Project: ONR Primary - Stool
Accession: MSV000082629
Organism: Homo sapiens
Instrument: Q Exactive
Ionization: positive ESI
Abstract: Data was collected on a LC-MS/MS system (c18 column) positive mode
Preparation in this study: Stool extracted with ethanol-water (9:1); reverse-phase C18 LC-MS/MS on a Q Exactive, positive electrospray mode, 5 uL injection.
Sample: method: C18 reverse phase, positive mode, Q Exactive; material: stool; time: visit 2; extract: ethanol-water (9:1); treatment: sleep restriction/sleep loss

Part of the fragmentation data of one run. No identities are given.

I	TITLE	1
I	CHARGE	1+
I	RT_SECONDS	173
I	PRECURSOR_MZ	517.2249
517.2239,100; 365.1046,19; 203.8410,6; 70.0652,6

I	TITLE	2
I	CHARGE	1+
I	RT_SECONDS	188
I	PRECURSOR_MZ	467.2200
467.2176,100; 155.1183,6; 409.2204,5; 167.1040,5; 449.2086,5;
181.0500,5; 95.0487,4; 121.0646,4; 135.0803,4; 167.0695,4;
224.2325,4; 101.9068,3; 123.0802,3; 251.1248,3; 107.9316,3;
52.9474,3; 160.1614,3

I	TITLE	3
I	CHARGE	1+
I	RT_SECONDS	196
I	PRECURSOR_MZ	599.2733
411.1693,100; 219.0184,32; 599.2751,26; 237.0280,25; 205.0866,25;
309.1367,21; 285.1368,15; 217.0858,13; 173.0596,12; 245.0702,11;
167.0704,11; 267.1267,11; 137.0597,6; 412.1695,6; 265.1081,5;
206.0892,5; 235.0961,4; 174.0642,3

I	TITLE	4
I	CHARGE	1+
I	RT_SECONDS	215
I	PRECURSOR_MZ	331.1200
331.1175,100; 137.0595,19; 211.0755,16; 151.0757,14; 99.0442,14;
83.0857,14; 111.0803,12; 135.0802,11; 55.0548,11; 189.1271,10;
183.0811,10; 109.0649,10; 271.0953,10; 145.1015,9; 187.1116,9;
95.0493,9; 107.0856,9; 253.0865,8

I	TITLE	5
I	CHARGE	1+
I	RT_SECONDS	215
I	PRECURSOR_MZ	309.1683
309.1673,100; 99.0441,16; 291.1959,15; 121.1013,14; 139.0752,14;
81.0700,13; 93.0699,12; 123.0805,12; 109.0649,12; 99.0805,12;
125.0962,11; 107.0855,11; 95.0855,11; 291.1593,10; 111.0803,9;
135.0805,9; 149.0962,9; 163.1114,8

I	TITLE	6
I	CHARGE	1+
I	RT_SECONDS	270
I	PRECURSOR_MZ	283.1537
283.1523,100; 99.0440,74; 163.1117,72; 67.0547,63; 93.0700,55;
95.0492,54; 95.0855,53; 107.0855,53; 181.1220,48; 191.1068,45;
113.0598,42; 145.1013,41; 111.0439,41; 227.1276,41; 71.0494,40;
81.0701,39; 111.0804,39; 135.1167,38

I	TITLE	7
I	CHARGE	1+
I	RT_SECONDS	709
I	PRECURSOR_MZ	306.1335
90.9766,100; 167.9935,54; 306.1324,17; 83.0855,14; 97.1013,4;
55.0548,4; 69.0701,3; 55.0028,2; 182.8360,2; 55.9366,2

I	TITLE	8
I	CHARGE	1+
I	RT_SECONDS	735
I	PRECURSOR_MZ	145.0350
122.0192,100; 121.9661,65; 84.9598,19; 97.0076,10; 62.9294,8;
103.9555,5; 102.9702,5; 140.0294,3; 126.9554,3; 55.9349,2;
78.9972,1; 120.9810,1; 90.9472,1
